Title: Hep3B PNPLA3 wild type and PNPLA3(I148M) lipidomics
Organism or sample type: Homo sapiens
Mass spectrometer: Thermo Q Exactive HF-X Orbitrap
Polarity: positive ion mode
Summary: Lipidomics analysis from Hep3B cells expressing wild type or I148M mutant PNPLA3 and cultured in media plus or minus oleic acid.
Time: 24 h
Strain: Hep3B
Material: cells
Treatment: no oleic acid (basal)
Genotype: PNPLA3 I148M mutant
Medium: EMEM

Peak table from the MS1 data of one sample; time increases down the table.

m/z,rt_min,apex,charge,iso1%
784.5668,9.78,6.8e5,-,-
1639.0769,9.78,6.1e5,-,-
767.5986,9.78,5.6e5,-,-
1594.0248,9.78,5.0e5,-,-
1597.0323,9.79,2.5e6,1,67
1249.7380,9.79,2.1e6,1,69
796.5123,9.79,5.8e5,-,-
1427.0604,9.79,4.8e5,-,-
597.4875,9.81,5.2e6,1,37
750.5637,9.81,2.9e6,1,43
760.4864,9.81,2.5e6,1,42
523.4720,9.81,1.9e6,1,30
760.5830,9.81,1.2e6,-,-
1761.1042,9.81,9.8e5,1,98
1476.0035,9.81,9.6e5,1,84
1518.0534,9.81,6.3e5,1,98
711.5404,9.82,4.8e6,1,42
1623.0486,9.82,1.9e6,1,113
325.2734,9.82,1.8e6,-,-
816.5732,9.82,1.2e6,1,47
1468.0383,9.82,1.2e6,1,103
761.5323,9.82,1.1e6,-,-
340.2924,9.82,1.0e6,-,-
766.5950,9.82,9.7e5,-,-
363.2888,9.82,8.5e5,-,-
1471.9937,9.82,5.2e5,-,-
1495.0531,9.82,4.9e5,-,-
840.5738,9.83,2.8e6,1,45
823.5478,9.83,8.2e5,-,-
1615.0794,9.83,6.7e5,1,103
1619.0378,9.83,6.5e5,1,95
387.2890,9.85,1.2e6,1,35
923.4966,9.85,8.8e5,-,-
1787.1187,9.85,8.3e5,1,97
827.6000,9.87,5.4e5,-,-
246.1011,9.87,5.0e5,-,-
907.5303,9.88,4.5e6,1,51
838.5574,9.88,1.0e6,1,44
746.6584,9.89,1.0e6,-,-
801.5936,9.89,5.4e5,-,-
764.5200,9.91,4.3e6,1,52
756.6343,9.91,9.3e5,1,47
697.4851,9.91,6.9e5,-,-
282.2787,9.91,5.1e5,-,-
928.5917,9.92,1.3e6,1,59
651.5342,9.92,1.2e6,1,32
756.6162,9.92,7.1e5,-,-
911.5656,9.92,5.1e5,-,-
794.5084,9.94,9.3e5,1,45
800.5908,9.94,8.1e5,-,-
1669.0532,9.94,7.2e5,1,64
756.4753,9.95,1.5e6,1,46
1518.0031,9.95,6.2e5,1,103
762.6695,9.95,6.1e5,-,-
1568.0168,9.95,5.4e5,1,85
806.4975,9.97,2.1e6,1,49
721.5020,9.97,2.1e6,1,27
722.5325,9.97,1.3e6,-,-
814.5363,9.97,1.3e6,1,49
743.4828,9.97,1.0e6,-,-
757.4904,9.97,6.9e5,-,-
880.5850,9.97,6.7e5,-,-
762.5604,9.97,5.2e5,-,-
738.5306,9.98,4.4e6,1,39
720.4943,9.98,8.5e5,-,-
719.5711,10.00,1.8e6,1,50
602.5228,10.00,7.4e5,-,-
536.5036,10.00,5.5e5,-,-
826.5941,10.01,8.1e5,-,-
708.5362,10.01,5.2e5,-,-
790.5281,10.01,4.9e5,-,-
764.5475,10.03,2.5e6,1,45
573.4880,10.03,1.3e6,1,55
722.5701,10.03,1.1e6,-,-
723.5371,10.03,6.5e5,-,-
878.5747,10.04,1.5e6,1,72
832.5111,10.04,1.0e6,-,-
813.5363,10.04,9.9e5,-,-
704.5784,10.04,7.6e5,-,-
668.5471,10.04,4.7e5,-,-
575.5032,10.06,5.1e6,1,46
871.5249,10.06,7.4e5,-,-
822.5245,10.06,7.2e5,-,-
834.5850,10.06,5.9e5,-,-
750.5073,10.07,6.7e6,1,45
686.5566,10.07,9.0e5,-,-
1495.0559,10.07,7.4e5,-,-
861.5466,10.07,6.5e5,-,-
1565.0639,10.07,6.2e5,-,-
780.4200,10.09,1.8e6,-,-
1472.0664,10.09,1.4e6,1,62
1528.0640,10.09,9.4e5,-,-
1189.8009,10.09,8.8e5,-,-
1530.0583,10.09,6.1e5,-,-
833.5154,10.09,5.9e5,-,-
824.5918,10.10,3.1e6,1,55
788.5457,10.10,2.2e6,1,47
791.5443,10.10,2.1e6,2,138
214.3937,10.10,1.9e6,-,-
715.5731,10.10,1.9e6,1,52
780.6867,10.10,1.9e6,1,43
837.5448,10.10,1.9e6,1,37
1590.0755,10.10,1.3e6,1,76
756.5946,10.10,8.2e5,-,-
704.4854,10.10,8.0e5,-,-
818.5084,10.12,5.0e6,1,50
1582.0843,10.12,2.4e6,1,102
1510.0837,10.12,1.7e6,1,76
781.4479,10.12,1.4e6,-,-
799.5284,10.12,1.4e6,-,-
870.5228,10.12,1.3e6,-,-
864.5080,10.12,1.1e6,-,-
747.5189,10.12,1.1e6,-,-
1514.0415,10.12,8.6e5,1,87
786.5600,10.12,8.2e5,-,-
1484.0672,10.12,7.7e5,-,-
1566.0709,10.12,5.8e5,-,-
882.5984,10.13,2.5e6,1,73
780.9657,10.13,1.7e6,-,-
1181.8176,10.13,1.6e6,-,-
1536.1001,10.13,1.4e6,1,115
780.1685,10.13,1.4e6,-,-
785.5632,10.13,8.4e5,-,-
774.2162,10.15,6.1e6,-,-
786.9696,10.15,6.0e6,-,-
1586.1137,10.15,3.7e6,-,-
836.5449,10.15,3.0e6,-,-
775.2072,10.15,2.9e6,-,-
1498.0888,10.15,2.8e6,1,75
1541.0569,10.15,2.0e6,-,-
803.0375,10.15,1.3e6,-,-
1192.3085,10.15,1.2e6,2,135
1006.6692,10.15,1.0e6,-,-
1572.0880,10.15,1.0e6,-,-
788.9990,10.15,9.3e5,-,-
781.9594,10.15,8.5e5,-,-
776.1976,10.15,7.5e5,-,-
438.3787,10.15,6.3e5,-,-
1041.7025,10.16,2.9e6,1,57
787.9840,10.16,2.9e6,-,-
810.5775,10.16,1.6e6,-,-
799.9148,10.16,1.0e6,-,-
1046.6580,10.18,2.2e6,1,61
520.5084,10.18,1.7e6,1,43
1007.6710,10.18,1.1e6,-,-
571.4612,10.18,7.5e5,-,-
1806.2279,10.18,5.6e5,-,-
1587.1192,10.19,3.4e6,1,61
1500.0932,10.19,1.5e6,-,-
702.5355,10.19,1.1e6,-,-
1529.0706,10.19,9.5e5,-,-
409.7537,10.21,1.2e6,-,-
814.5584,10.21,9.7e5,-,-
1525.1037,10.21,7.2e5,-,-
201.6388,10.21,6.1e5,-,-
731.5803,10.21,4.8e5,-,-
723.5153,10.22,1.3e6,1,48
813.3057,10.22,8.6e5,-,-
302.7944,10.22,7.1e5,-,-
1470.0473,10.22,6.7e5,-,-
214.3968,10.24,1.7e6,-,-
844.5262,10.24,1.3e6,1,70
852.5589,10.24,8.5e5,-,-
719.5029,10.24,7.3e5,-,-
1518.0524,10.25,6.2e6,1,115
1456.0382,10.25,1.5e6,1,94
703.5421,10.25,6.9e5,-,-
786.5299,10.27,2.9e6,1,32
806.4811,10.27,1.7e6,1,58
782.4755,10.27,1.1e6,-,-
524.5038,10.27,9.4e5,-,-
665.5313,10.27,8.3e5,-,-
850.6056,10.27,7.9e5,-,-
577.5160,10.27,6.6e5,-,-
201.6433,10.27,5.2e5,-,-
1545.0714,10.28,4.3e6,-,-
760.4861,10.28,4.1e6,1,44
1494.0541,10.28,2.0e6,1,86
823.5486,10.28,1.1e6,1,66
742.5218,10.28,1.1e6,-,-
732.6708,10.28,9.3e5,-,-
744.4103,10.28,8.9e5,-,-
570.5466,10.30,3.9e6,1,39
840.5762,10.30,3.7e6,1,58
847.6020,10.30,2.7e6,1,57
385.2733,10.30,2.1e6,-,-
341.3050,10.30,1.8e6,-,-
866.5892,10.30,1.6e6,1,71
1468.0405,10.30,1.2e6,1,90
1484.0600,10.30,7.7e5,-,-
776.4587,10.30,7.2e5,-,-
1487.0320,10.31,1.7e6,1,53
367.3204,10.31,8.0e5,-,-
730.5771,10.31,6.4e5,-,-
1568.0686,10.31,5.9e5,-,-
1502.0205,10.33,5.8e6,1,86
1544.0698,10.33,4.4e6,-,-
1546.0789,10.33,2.9e6,1,48
676.4906,10.33,2.3e6,1,39
1555.0902,10.33,9.6e5,-,-
